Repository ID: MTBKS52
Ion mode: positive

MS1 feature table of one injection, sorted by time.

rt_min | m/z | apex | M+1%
10.48 | 571.200 | 2.0e1 | -
10.49 | 668.282 | 1.6e1 | -
10.49 | 732.249 | 3.3e1 | -
10.49 | 243.200 | 2.4e1 | -
10.49 | 728.228 | 1.9e1 | -
10.51 | 368.124 | 3.2e1 | -
10.51 | 733.236 | 2.5e1 | -
10.51 | 707.293 | 1.6e1 | -
10.52 | 130.968 | 3.0e1 | -
10.53 | 143.962 | 1.6e1 | -
10.55 | 158.962 | 6.9e1 | -
10.55 | 243.208 | 2.3e1 | -
10.57 | 677.328 | 4.5e1 | 39
10.57 | 366.129 | 3.4e1 | -
10.57 | 1370.644 | 2.4e1 | 83
10.57 | 115.968 | 1.6e1 | -
10.57 | 772.210 | 1.4e1 | -
10.58 | 515.285 | 6.8e1 | 47
10.58 | 704.283 | 6.3e1 | -
10.58 | 704.775 | 3.8e1 | -
10.58 | 707.267 | 3.3e1 | -
10.58 | 706.778 | 3.1e1 | -
10.59 | 705.776 | 6.4e1 | 101
10.59 | 368.130 | 5.3e1 | -
10.59 | 673.252 | 3.9e1 | -
10.59 | 708.364 | 3.7e1 | -
10.59 | 498.265 | 2.7e1 | -
10.59 | 735.248 | 1.7e1 | -
10.59 | 668.288 | 1.5e1 | -
10.59 | 568.199 | 1.4e1 | -
10.60 | 1375.606 | 4.0e1 | -
10.60 | 715.283 | 2.6e1 | -
10.60 | 1371.626 | 1.6e1 | -
10.60 | 569.192 | 2.7e1 | -
10.60 | 660.323 | 2.6e1 | -
10.61 | 128.956 | 3.6e1 | -
10.61 | 279.220 | 2.0e1 | -
10.62 | 139.990 | 2.7e1 | -
10.62 | 479.271 | 1.5e1 | -
10.63 | 184.986 | 2.0e1 | -
10.64 | 571.196 | 1.8e1 | -
10.65 | 110.020 | 2.2e1 | -
10.66 | 332.297 | 1.6e1 | -
10.67 | 728.237 | 2.3e1 | -
10.67 | 1152.547 | 2.1e1 | -
10.67 | 458.234 | 1.5e1 | -
10.68 | 617.196 | 1.6e1 | -
10.69 | 731.233 | 8.1e1 | -
10.69 | 497.288 | 5.1e1 | -
10.69 | 705.272 | 4.7e1 | -
10.71 | 492.247 | 3.7e1 | -
10.71 | 130.970 | 3.3e1 | -
10.71 | 243.206 | 2.3e1 | -
10.71 | 492.239 | 3.9e1 | -
10.72 | 355.257 | 2.3e1 | -
10.73 | 452.215 | 3.6e1 | -
10.73 | 540.263 | 2.4e1 | -
10.73 | 412.183 | 2.0e1 | -
10.74 | 130.011 | 1.5e1 | -
10.77 | 111.522 | 2.0e1 | -
10.78 | 186.958 | 3.8e1 | -
10.78 | 110.021 | 3.2e1 | -
10.80 | 158.963 | 7.4e1 | -
10.82 | 128.953 | 3.0e1 | -
10.82 | 143.963 | 2.2e1 | -
10.82 | 775.368 | 1.9e1 | -
10.83 | 158.003 | 3.4e1 | -
10.83 | 540.274 | 2.9e1 | -
10.83 | 184.984 | 2.2e1 | -
10.84 | 154.989 | 2.1e1 | -
10.85 | 492.243 | 3.6e1 | -
10.86 | 155.000 | 2.1e1 | -
10.87 | 577.251 | 2.6e1 | -
10.92 | 111.990 | 1.5e1 | -
10.94 | 115.965 | 1.6e1 | -
10.96 | 130.973 | 2.5e1 | -
10.97 | 577.237 | 5.9e1 | -
10.97 | 130.970 | 2.8e1 | -
10.97 | 154.993 | 1.5e1 | -
10.98 | 143.960 | 2.7e1 | -
10.98 | 184.982 | 2.7e1 | -
10.99 | 139.988 | 3.8e1 | -
10.99 | 494.302 | 1.7e1 | -
11.01 | 158.962 | 6.8e1 | -
11.03 | 430.857 | 2.2e1 | -
11.04 | 141.961 | 4.2e1 | -
11.04 | 143.965 | 2.0e1 | -
11.04 | 558.135 | 1.4e1 | -
11.05 | 186.961 | 3.0e1 | -
11.05 | 130.013 | 2.2e1 | -
11.07 | 775.378 | 1.8e1 | -
11.07 | 241.874 | 1.7e1 | -
11.08 | 355.273 | 1.4e1 | -
11.08 | 111.988 | 1.4e1 | -
11.09 | 184.986 | 2.5e1 | -
11.09 | 701.314 | 2.1e1 | -
11.09 | 130.969 | 2.8e1 | -
11.09 | 111.523 | 2.2e1 | -
11.13 | 113.023 | 1.6e1 | -
11.15 | 527.208 | 3.9e1 | -
